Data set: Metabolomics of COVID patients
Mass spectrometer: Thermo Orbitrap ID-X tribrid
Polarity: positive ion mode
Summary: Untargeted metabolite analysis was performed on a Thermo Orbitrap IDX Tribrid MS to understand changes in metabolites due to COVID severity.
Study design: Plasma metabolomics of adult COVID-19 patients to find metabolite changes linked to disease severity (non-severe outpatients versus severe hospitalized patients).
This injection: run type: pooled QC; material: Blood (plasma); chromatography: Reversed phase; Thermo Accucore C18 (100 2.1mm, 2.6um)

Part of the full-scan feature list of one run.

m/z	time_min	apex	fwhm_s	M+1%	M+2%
390.773	14.27	3.3e5	9	67	-
105.040	14.28	5.4e5	9	15	18
134.035	14.28	4.6e5	8	11	-
130.159	14.28	2.3e5	12	-	-
73.014	14.28	2.2e5	11	-	-
120.102	14.30	5.7e5	10	-	-
68.982	14.30	3.1e5	10	-	-
230.966	14.31	3.1e5	9	-	-
118.944	14.32	5.4e5	5	-	-
410.762	14.32	2.0e5	9	-	-
376.222	14.32	1.9e5	5	-	-
294.920	14.32	1.8e5	9	-	-
463.741	14.33	9.0e5	10	17	-
130.965	14.33	7.9e5	4	-	-
223.094	14.33	2.6e5	15	-	-
478.329	14.33	1.6e5	14	-	-
203.059	14.33	6.6e5	13	-	-
191.023	14.33	3.0e5	15	-	-
423.770	14.33	2.7e5	8	52	-
229.038	14.33	1.9e5	12	-	-
269.136	14.33	1.7e5	11	-	-
103.007	14.34	1.9e6	5	-	-
118.990	14.34	6.0e5	15	-	-
344.875	14.34	3.1e5	11	-	-
235.049	14.34	3.0e5	14	-	-
245.033	14.34	2.7e5	12	-	-
285.131	14.34	2.2e5	15	-	-
198.940	14.34	2.0e5	8	-	-
311.147	14.34	2.0e5	14	-	-
87.956	14.34	1.7e5	16	-	-
150.016	14.34	1.7e5	15	-	-
282.905	14.34	1.7e5	10	-	-
201.043	14.34	1.6e5	12	-	-
88.991	14.35	1.0e6	6	-	-
232.928	14.35	6.4e5	12	-	-
464.242	14.35	4.5e5	7	22	-
92.950	14.35	3.2e5	15	-	-
174.991	14.35	2.5e5	17	-	-
225.110	14.35	1.7e5	13	-	-
528.720	14.35	1.6e5	10	77	-
130.906	14.35	1.6e5	16	-	-
411.770	14.36	9.6e5	13	54	-
371.265	14.36	2.3e5	13	53	-
169.086	14.36	2.1e5	12	-	-
363.112	14.36	2.0e5	15	-	-
158.154	14.36	2.0e5	17	-	-
383.230	14.36	1.8e5	11	59	-
381.188	14.36	1.6e5	13	-	-
246.944	14.37	9.1e5	13	7	-
237.110	14.37	4.5e5	13	-	-
164.929	14.37	3.3e5	18	-	-
177.007	14.37	3.2e5	16	-	-
253.105	14.37	2.4e5	14	-	-
400.758	14.37	1.7e5	12	63	-
281.136	14.37	1.6e5	16	-	-
181.084	14.38	3.1e5	12	-	-
125.986	14.38	2.3e5	15	-	-
189.007	14.38	2.2e5	13	-	-
193.084	14.38	2.1e5	16	-	-
255.054	14.38	1.6e5	9	-	-
88.991	14.39	9.8e5	4	-	-
106.944	14.39	5.8e5	18	-	-
267.120	14.39	2.6e5	15	-	-
189.043	14.39	2.4e5	12	-	-
74.974	14.39	2.1e5	15	-	-
132.943	14.39	2.0e5	18	-	-
299.080	14.39	1.8e5	12	-	-
217.075	14.39	1.7e5	13	-	-
185.115	14.39	1.6e5	17	-	-
101.096	14.40	1.0e6	14	-	-
86.956	14.40	9.3e5	9	-	-
91.957	14.40	3.0e5	18	-	-
197.079	14.40	1.9e5	13	-	-
297.131	14.40	1.6e5	16	-	-
251.126	14.40	1.6e5	15	-	-
108.959	14.41	1.1e6	17	-	-
130.965	14.41	9.7e5	10	-	-
211.094	14.41	3.0e5	15	-	-
218.911	14.41	2.4e5	13	-	-
183.063	14.41	1.9e5	12	-	-
341.157	14.41	1.6e5	14	-	-
476.749	14.41	1.6e5	11	63	-
117.989	14.42	1.7e6	16	-	-
301.141	14.42	4.8e5	20	22	-
124.972	14.42	2.3e5	16	-	-
123.983	14.42	2.3e5	16	-	-
325.162	14.42	2.0e5	11	-	-
170.978	14.42	1.8e5	16	-	-
121.987	14.43	5.6e5	20	-	-
188.918	14.43	3.5e5	9	-	-
118.955	14.43	3.3e5	18	-	-
117.982	14.43	2.6e5	5	-	-
71.952	14.43	2.3e5	13	-	-
187.028	14.43	2.0e5	11	-	-
152.969	14.44	1.1e6	19	-	-
229.893	14.44	5.6e5	9	-	-
86.964	14.44	5.5e5	15	-	-
90.949	14.44	5.0e5	16	-	-
154.965	14.44	3.9e5	19	-	-
232.890	14.44	3.2e5	13	-	-
295.152	14.44	2.1e5	15	-	-
171.033	14.44	2.1e5	13	-	-
131.002	14.44	1.8e5	13	-	-
157.017	14.44	1.7e5	13	-	-
118.964	14.45	1.7e6	18	-	-
104.948	14.45	1.4e6	13	-	-
89.961	14.45	9.8e5	20	-	-
118.944	14.45	9.1e5	14	-	-
162.991	14.45	5.2e5	16	-	-
138.952	14.45	4.4e5	16	-	-
230.890	14.45	4.1e5	8	-	-
143.959	14.45	3.1e5	16	-	-
283.115	14.45	2.2e5	16	-	-
343.173	14.45	1.7e5	12	-	-
88.084	14.46	3.1e5	20	-	-
261.919	14.46	2.5e5	9	-	-
169.086	14.46	1.6e5	7	-	-
173.079	14.47	3.0e5	16	-	-
258.995	14.47	2.9e5	10	-	-
188.918	14.47	2.8e5	4	-	-
124.976	14.47	2.1e5	15	-	-
184.885	14.47	2.1e5	12	-	-
234.958	14.47	2.0e5	9	-	-
88.991	14.48	1.1e6	6	-	-
73.065	14.48	8.1e5	25	-	-
205.988	14.48	6.8e5	16	-	-
132.903	14.49	1.3e6	18	-	-
144.992	14.49	6.3e5	16	-	-
216.911	14.49	6.0e5	9	-	-
107.972	14.49	2.5e5	18	-	-
202.932	14.50	4.6e5	9	-	-
259.477	14.50	2.7e5	5	-	-
282.498	14.50	1.7e5	3	-	-
168.980	14.51	1.3e6	18	-	-
275.490	14.51	6.2e5	5	-	-
266.484	14.51	4.4e5	5	-	-
284.495	14.51	2.9e5	5	-	-
173.092	14.51	2.2e5	8	-	-
121.017	14.51	1.9e5	4	-	-
182.906	14.51	1.6e5	7	-	-
267.647	14.52	3.2e5	3	19	-
448.009	14.52	2.9e5	5	-	-
268.482	14.52	2.4e5	5	-	-
113.977	14.52	2.1e5	11	-	-
421.993	14.52	1.8e5	7	-	-
179.903	14.53	1.8e6	6	-	-
206.956	14.53	8.1e5	4	-	-
224.966	14.53	7.4e5	5	-	-
461.988	14.53	6.5e5	7	16	-
87.972	14.53	6.1e5	6	-	-
214.929	14.53	4.6e5	7	-	-
238.982	14.53	4.1e5	5	-	-
238.946	14.53	2.0e5	5	-	-
192.009	14.53	1.6e5	12	-	-
194.936	14.54	1.9e6	5	-	-
189.087	14.54	1.9e6	7	8	-
192.940	14.54	6.8e5	5	-	-
220.935	14.54	6.1e5	5	-	-
212.946	14.54	6.0e5	5	-	-
178.902	14.54	5.5e5	8	-	-
292.879	14.54	3.0e5	4	-	-
212.983	14.54	2.0e5	3	-	-
252.961	14.54	2.0e5	5	-	-
244.972	14.54	2.0e5	4	-	-
198.967	14.54	1.8e5	5	-	-
117.982	14.55	6.2e5	10	-	-
403.983	14.55	6.1e5	8	11	-
99.935	14.55	5.8e5	7	-	-
153.070	14.55	5.7e5	5	-	-
85.956	14.55	1.9e5	7	-	-
244.935	14.55	1.8e5	5	-	-
160.982	14.55	1.7e5	14	-	-
127.038	14.55	1.7e5	7	-	-
159.982	14.56	1.6e6	14	-	-
102.055	14.56	9.0e5	14	-	-
127.956	14.56	8.4e5	15	-	-
121.044	14.56	7.6e5	5	-	-
115.015	14.56	7.6e5	7	-	-
219.000	14.56	7.1e5	6	-	-
87.972	14.56	6.3e5	4	-	-
163.988	14.56	5.5e5	7	-	-
149.972	14.56	4.5e5	8	-	-
97.004	14.56	3.7e5	6	-	-
119.082	14.56	3.6e5	6	-	-
201.017	14.56	2.4e5	8	-	-
131.082	14.56	2.2e5	8	-	-
210.951	14.56	2.0e5	5	-	-
164.985	14.56	1.9e5	17	-	-
221.051	14.56	1.7e5	4	-	-
198.994	14.56	1.7e5	5	-	-
187.001	14.57	3.7e5	11	-	-
128.038	14.57	3.6e5	8	-	-
153.034	14.57	3.3e5	8	-	-
159.077	14.57	3.1e5	12	-	-
239.006	14.57	2.0e5	5	-	-
396.021	14.57	1.5e5	6	-	-
149.003	14.58	1.3e6	8	-	-
262.025	14.58	1.2e6	8	-	-
121.008	14.58	1.1e6	10	-	-
135.023	14.58	8.6e5	7	-	-
